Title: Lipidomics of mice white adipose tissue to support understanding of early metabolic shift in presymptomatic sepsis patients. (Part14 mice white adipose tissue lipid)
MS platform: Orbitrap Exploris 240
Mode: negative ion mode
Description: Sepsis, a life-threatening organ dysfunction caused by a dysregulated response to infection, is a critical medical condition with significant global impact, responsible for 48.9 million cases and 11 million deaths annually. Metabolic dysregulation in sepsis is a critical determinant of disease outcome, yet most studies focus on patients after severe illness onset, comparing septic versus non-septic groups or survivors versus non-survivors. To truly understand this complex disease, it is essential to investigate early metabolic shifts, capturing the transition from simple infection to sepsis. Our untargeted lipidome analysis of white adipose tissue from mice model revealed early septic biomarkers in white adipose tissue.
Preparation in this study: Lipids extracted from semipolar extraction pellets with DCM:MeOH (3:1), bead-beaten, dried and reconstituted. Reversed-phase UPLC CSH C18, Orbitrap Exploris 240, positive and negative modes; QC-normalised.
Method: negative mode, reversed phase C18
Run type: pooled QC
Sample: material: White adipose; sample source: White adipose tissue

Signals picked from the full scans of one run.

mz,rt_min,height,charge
220.814,0.55,8.2e6,-
218.817,0.55,7.7e6,-
298.943,0.59,1.1e7,1
328.995,0.62,6.5e6,1
223.028,0.65,1.5e7,-
281.010,0.66,5.2e6,-
357.007,0.66,4.7e6,1
385.021,0.71,1.2e7,1
403.946,0.71,9.3e6,1
413.974,0.72,6.0e6,1
297.047,0.73,3.0e7,-
298.047,0.73,5.9e6,-
299.043,0.73,4.0e6,1
225.008,0.75,2.9e7,-
223.028,0.75,2.0e7,-
383.982,0.75,1.0e7,1
226.007,0.75,3.9e6,1
239.060,0.77,5.8e6,-
355.028,0.78,2.1e7,1
532.038,0.78,1.3e7,1
431.027,0.78,4.0e6,1
373.953,0.79,1.1e7,1
595.095,0.82,1.1e7,1
371.066,0.82,1.0e7,1
401.034,0.83,2.1e7,1
624.049,0.83,1.1e7,1
614.020,0.83,7.5e6,1
299.026,0.87,1.2e7,-
459.040,0.87,5.6e6,1
477.964,0.87,5.4e6,1
652.062,0.87,4.9e6,1
313.078,0.88,4.2e6,1
429.047,0.90,2.7e7,1
447.972,0.90,1.8e7,1
458.001,0.90,1.4e7,1
680.075,0.90,1.2e7,1
437.943,0.90,6.5e6,-
439.940,0.90,4.8e6,1
223.028,0.97,6.4e6,-
489.014,1.00,4.5e6,1
313.078,1.02,1.9e7,1
680.075,1.02,7.5e6,1
359.084,1.02,3.9e6,1
523.969,1.05,4.4e6,1
389.076,1.06,1.7e8,1
435.082,1.06,9.3e7,1
832.070,1.06,2.3e7,1
505.045,1.06,1.8e7,1
425.053,1.06,8.0e6,1
202.079,1.06,6.4e6,1
803.117,1.06,6.4e6,1
449.043,1.06,5.7e6,1
868.047,1.06,5.3e6,1
513.941,1.06,4.8e6,1
830.093,1.07,9.3e6,1
373.045,1.08,1.1e7,1
828.113,1.10,9.3e6,1
503.066,1.11,2.8e7,1
532.019,1.11,1.3e7,1
419.050,1.11,3.9e6,1
521.991,1.12,1.6e7,1
511.962,1.12,6.4e6,1
551.983,1.34,8.6e6,1
562.012,1.34,6.5e6,1
533.058,1.35,1.3e7,1
980.108,1.35,8.1e6,1
499.072,1.35,5.4e6,1
587.959,1.35,4.6e6,1
540.330,1.35,4.3e6,1
503.066,1.38,9.2e6,1
532.019,1.38,4.2e6,1
563.033,1.39,9.1e6,1
581.957,1.39,7.2e6,1
591.986,1.39,4.2e6,1
297.047,1.40,1.2e7,-
225.008,1.40,1.2e7,-
447.064,1.41,1.2e7,1
606.038,1.41,9.2e6,-
579.085,1.41,7.9e6,1
577.085,1.42,3.2e7,-
977.150,1.42,1.0e7,-
373.045,1.43,1.1e8,1
223.028,1.43,7.9e7,-
239.060,1.43,7.5e7,-
463.095,1.43,2.6e7,1
509.100,1.43,1.3e7,1
240.058,1.43,1.1e7,1
224.027,1.43,9.6e6,1
225.025,1.43,7.4e6,-
241.056,1.43,6.8e6,-
202.079,1.43,5.9e6,1
579.063,1.44,7.0e6,1
976.150,1.45,1.2e7,-
978.146,1.45,1.1e7,1
578.086,1.46,1.4e7,-
607.039,1.46,4.7e6,-
585.981,1.49,6.9e6,1
596.009,1.50,1.3e7,1
449.043,1.57,5.6e6,1
521.083,1.57,4.0e6,1
493.069,1.57,3.9e6,1
655.061,1.58,5.7e6,1
567.088,1.69,7.6e6,1
683.057,1.69,5.2e6,1
636.031,1.76,4.3e6,1
606.038,1.78,4.1e6,1
596.009,1.79,6.5e6,1
473.074,1.81,6.0e6,1
626.002,1.83,5.1e6,1
607.077,1.83,4.7e6,1
447.064,1.87,1.1e7,1
357.013,1.87,4.8e6,1
299.026,1.88,7.7e6,-
299.026,1.99,7.5e6,-
659.999,1.99,6.8e6,1
371.066,1.99,4.9e6,1
651.104,2.00,2.5e7,1
1124.187,2.00,9.1e6,1
1162.162,2.00,4.6e6,1
1160.164,2.00,4.1e6,1
239.060,2.02,2.1e8,-
223.028,2.02,1.3e8,-
313.078,2.02,9.4e7,1
581.140,2.02,3.8e7,1
240.059,2.02,2.8e7,1
241.056,2.02,2.0e7,1
224.027,2.02,1.7e7,1
225.025,2.02,1.3e7,-
297.047,2.02,1.2e7,-
202.079,2.02,6.0e6,1
680.057,2.06,6.8e6,1
523.062,2.07,1.5e7,1
670.028,2.10,9.3e6,1
671.099,2.16,5.4e6,1
371.066,2.17,9.5e6,1
595.101,2.17,7.8e6,1
667.533,2.19,1.9e7,1
666.536,2.19,4.5e6,-
454.134,2.23,4.7e6,-
567.088,2.24,1.9e8,1
521.082,2.24,5.5e7,1
507.121,2.25,9.1e6,1
557.059,2.25,8.5e6,1
299.026,2.25,7.5e6,-
635.075,2.25,7.3e6,1
1044.172,2.25,5.7e6,1
1043.172,2.25,5.4e6,-
671.099,2.28,4.2e7,1
447.064,2.30,1.9e7,1
653.080,2.30,4.9e6,1
651.105,2.30,4.6e6,1
672.005,2.30,4.5e6,1
596.010,2.33,1.0e7,1
577.085,2.35,2.2e7,1
585.980,2.35,1.1e7,1
976.150,2.35,9.4e6,-
575.109,2.35,4.5e6,1
497.093,2.36,1.8e7,1
977.151,2.36,1.0e7,1
203.087,2.36,6.6e6,-
461.116,2.37,1.5e9,1
507.121,2.37,6.8e8,1
465.110,2.37,3.6e7,1
202.079,2.37,2.4e7,1
925.238,2.37,2.1e7,1
923.238,2.37,2.1e7,-
924.239,2.37,2.1e7,-
371.065,2.37,7.5e6,1
417.072,2.38,7.5e6,1
606.038,2.39,4.8e6,1
325.184,2.41,4.2e6,-
567.088,2.42,1.9e7,1
521.083,2.42,5.2e6,1
440.074,2.42,3.8e6,-
671.099,2.43,9.3e7,1
717.105,2.43,5.4e7,1
389.076,2.43,1.9e7,1
707.076,2.43,5.8e6,1
373.045,2.43,4.8e6,1
445.085,2.44,4.9e6,1
785.092,2.45,4.0e6,1
607.059,2.62,5.1e6,1
671.099,2.69,8.9e6,1
670.028,2.81,6.2e6,1
651.104,2.81,5.3e6,1
744.047,2.89,7.5e6,1
734.018,2.89,6.7e6,1
725.122,2.90,2.0e7,1
202.079,2.93,7.9e6,1
1272.225,2.93,6.4e6,1
299.043,2.93,4.9e6,1
1289.277,2.93,4.3e6,1
313.078,2.95,4.4e8,1
655.159,2.95,2.0e8,1
239.060,2.95,7.9e7,-
223.028,2.95,4.0e7,-
297.047,2.95,3.7e7,-
387.097,2.95,3.0e7,1
240.059,2.95,9.5e6,1
298.047,2.95,8.4e6,-
